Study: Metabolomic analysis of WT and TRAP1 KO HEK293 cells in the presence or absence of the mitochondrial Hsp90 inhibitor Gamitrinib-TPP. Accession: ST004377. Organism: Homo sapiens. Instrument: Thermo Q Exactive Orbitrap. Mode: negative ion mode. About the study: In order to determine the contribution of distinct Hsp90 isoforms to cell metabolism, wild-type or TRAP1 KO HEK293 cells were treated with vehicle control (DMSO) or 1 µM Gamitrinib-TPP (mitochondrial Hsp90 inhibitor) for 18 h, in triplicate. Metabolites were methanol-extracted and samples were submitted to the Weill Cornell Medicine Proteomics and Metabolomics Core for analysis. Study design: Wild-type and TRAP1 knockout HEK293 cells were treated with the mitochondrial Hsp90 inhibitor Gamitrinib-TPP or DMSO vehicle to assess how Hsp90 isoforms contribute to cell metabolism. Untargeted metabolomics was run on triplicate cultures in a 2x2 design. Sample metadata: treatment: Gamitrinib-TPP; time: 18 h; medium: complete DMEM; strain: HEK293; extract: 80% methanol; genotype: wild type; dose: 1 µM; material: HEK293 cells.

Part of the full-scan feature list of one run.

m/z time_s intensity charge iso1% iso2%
288.076 625 1.4e6 1 9 5
292.016 625 9.7e5 - - -
236.065 625 3.7e5 - - -
167.021 626 1.9e6 1 5 -
304.071 626 6.5e5 1 10 -
155.002 629 5.1e6 - - -
92.975 629 3.9e5 - - -
112.999 630 1.4e6 - - -
114.020 630 6.6e5 - - -
297.973 630 3.9e5 - - -
217.036 630 3.7e5 - - -
218.033 631 8.4e5 1 20 -
405.119 632 5.6e5 - - -
181.966 633 2.5e6 1 2 31
98.967 633 1.8e6 - - -
320.092 633 8.3e5 1 10 -
108.013 635 2.6e6 1 3 6
286.912 635 1.2e6 - - -
130.062 635 6.0e5 - - -
288.909 635 5.4e5 - - -
336.899 635 5.0e5 - - -
126.012 635 4.6e5 - - -
319.006 635 3.7e5 1 15 44
130.889 636 1.4e6 1 10 38
94.925 637 1.6e6 - - -
140.976 638 7.6e5 - - -
142.973 638 7.0e5 - - -
125.007 638 6.9e5 - - -
89.970 638 3.6e5 - - -
124.007 639 7.4e7 1 3 6
92.928 639 2.2e6 - - -
112.986 639 1.1e6 - - -
165.040 639 7.5e5 - - -
195.976 639 6.8e5 - - -
70.946 639 6.6e5 - - -
72.943 639 6.5e5 - - -
193.979 639 4.9e5 - - -
79.957 639 4.9e5 - - -
87.973 639 4.6e5 - - -
220.938 639 4.0e5 - - -
197.973 639 3.6e5 - - -
377.086 640 3.1e6 1 14 29
330.919 640 3.1e6 1 26 44
249.022 640 2.0e6 1 6 13
218.941 640 6.1e5 - - -
236.114 640 4.2e5 1 18 -
125.004 640 3.7e5 - - -
280.104 642 4.5e7 1 11 2
160.062 642 5.0e6 1 7 -
250.093 642 4.3e6 1 10 -
271.004 642 2.8e6 - - -
252.942 642 1.8e6 - - -
286.070 642 1.4e6 1 14 32
94.991 642 1.1e6 - - -
329.923 642 8.7e5 - - -
130.051 642 8.5e5 - - -
418.001 642 4.3e5 - - -
145.067 643 3.4e6 - - -
312.909 643 2.4e6 1 26 40
316.081 643 1.7e6 1 11 36
145.054 643 1.5e6 - - -
198.954 643 1.4e6 - - -
145.106 643 9.0e5 - - -
254.939 643 8.1e5 - - -
270.077 643 7.3e5 - - -
311.912 643 6.5e5 - - -
258.921 643 6.3e5 - - -
384.078 643 5.8e5 1 17 -
236.078 643 5.2e5 - - -
145.073 643 5.1e5 - - -
197.958 643 3.7e5 - - -
253.942 643 3.7e5 - - -
181.039 644 1.7e7 1 6 35
127.051 644 1.5e7 1 6 -
125.036 644 1.1e6 1 9 3
109.041 644 1.1e6 - - -
174.964 644 7.8e5 - - -
176.056 644 6.3e5 - - -
129.039 644 5.6e5 - - -
276.932 644 5.5e5 - - -
251.945 644 5.3e5 - - -
96.988 644 4.9e5 - - -
145.062 645 5.0e8 1 6 1
146.059 645 3.7e6 - - -
209.934 645 2.0e6 - - -
275.054 645 7.2e5 - - -
211.931 645 6.9e5 - - -
234.931 645 5.5e5 - - -
173.082 645 5.4e5 - - -
226.986 645 4.1e5 - - -
154.062 646 3.5e6 - - -
112.999 646 1.9e6 - - -
308.099 646 1.8e6 1 12 -
88.004 646 1.3e6 1 3 -
292.059 646 7.6e5 1 8 -
80.917 646 6.0e5 - - -
259.016 646 4.4e5 - - -
224.988 646 4.3e5 - - -
184.039 646 3.7e5 - - -
215.033 647 7.7e7 1 6 33
112.986 647 1.3e6 - - -
145.016 647 1.2e6 - - -
319.006 647 5.9e5 - - -
350.017 647 5.7e5 - - -
78.919 647 5.4e5 - - -
179.056 647 5.1e5 - - -
283.030 647 4.1e5 - - -
146.046 647 3.8e5 - - -
203.021 649 2.7e6 1 5 32
291.131 649 8.8e5 1 10 -
98.025 649 6.0e5 - - -
208.935 651 1.8e7 - - -
210.932 651 7.6e6 - - -
174.947 651 3.7e5 - - -
328.081 651 3.7e5 1 17 46
134.895 651 3.6e5 - - -
96.970 652 8.3e6 - - -
212.928 652 5.2e5 - - -
92.928 653 2.3e6 - - -
316.115 653 1.0e6 - - -
260.979 653 7.8e5 - - -
113.036 653 6.2e5 - - -
262.976 653 5.8e5 - - -
292.104 653 5.1e5 - - -
217.083 653 4.8e5 - - -
98.967 654 3.0e6 - - -
168.043 654 2.1e6 1 5 -
195.051 656 3.7e6 1 6 -
214.049 656 1.2e6 1 7 34
131.046 657 9.1e6 1 4 -
89.025 657 4.5e6 - - -
282.066 657 2.9e6 1 9 4
318.042 657 2.1e6 1 10 35
114.020 657 7.6e5 1 6 -
127.015 658 1.0e6 - - -
130.957 659 2.9e6 - - -
132.954 659 1.1e6 - - -
87.009 660 1.6e6 - - -
88.004 660 1.5e6 - - -
116.973 660 3.7e5 - - -
141.017 662 3.3e6 - - -
698.088 663 5.1e5 1 27 33
540.054 664 3.6e5 1 21 -
307.115 665 3.6e7 1 12 2
343.091 665 5.3e6 1 13 34
74.025 665 2.5e6 1 3 -
187.073 665 2.4e6 1 8 6
305.045 665 1.9e6 1 10 4
365.073 665 8.1e5 1 11 31
615.242 665 5.8e5 1 23 7
180.088 665 3.6e5 - - -
141.017 666 4.1e6 - - -
662.108 666 8.9e5 1 25 6
89.025 669 4.6e6 - - -
101.024 670 6.7e5 - - -
104.035 671 3.9e6 1 4 -
270.066 673 1.2e6 1 9 -
89.025 674 4.5e6 - - -
272.055 674 1.7e6 1 10 34
161.994 675 4.7e5 - - -
236.078 676 9.6e6 1 9 1
116.035 676 2.0e6 1 5 -
278.001 676 6.1e5 - - -
174.088 678 6.9e5 1 7 -
410.043 678 4.2e5 1 14 -
127.015 679 9.4e5 - - -
266.088 681 3.6e6 1 9 2
346.056 681 7.7e5 1 11 -
328.115 681 6.4e5 1 16 -
141.017 684 5.1e6 - - -
321.088 684 4.9e5 - - -
74.025 684 4.3e5 - - -
328.059 686 1.6e6 1 10 5
635.149 686 6.6e5 - - -
306.091 686 4.0e5 - - -
613.166 687 1.3e6 1 25 11
272.089 687 4.9e5 1 12 -
304.061 687 4.6e5 1 12 96
306.077 688 8.0e7 1 11 4
127.015 688 1.0e6 - - -
218.036 688 4.8e5 - - -
242.080 690 6.4e6 1 7 1
168.043 690 3.1e6 1 4 -
166.018 691 4.7e5 - - -
489.143 691 3.8e5 1 22 -
154.028 693 6.0e5 - - -
102.056 694 1.3e6 1 5 -
115.040 694 7.8e5 - - -
593.147 694 7.4e5 1 21 10
146.040 697 2.6e6 - - -
146.038 697 8.9e5 - - -
293.099 697 6.2e5 1 12 -
146.036 697 4.0e5 - - -
329.112 698 8.1e5 - - -
146.046 699 3.4e8 1 6 1
128.035 699 1.9e7 1 5 1
152.002 699 2.4e6 1 4 5
308.099 699 2.2e6 1 13 -
112.999 699 1.5e6 - - -
147.043 699 1.3e6 - - -
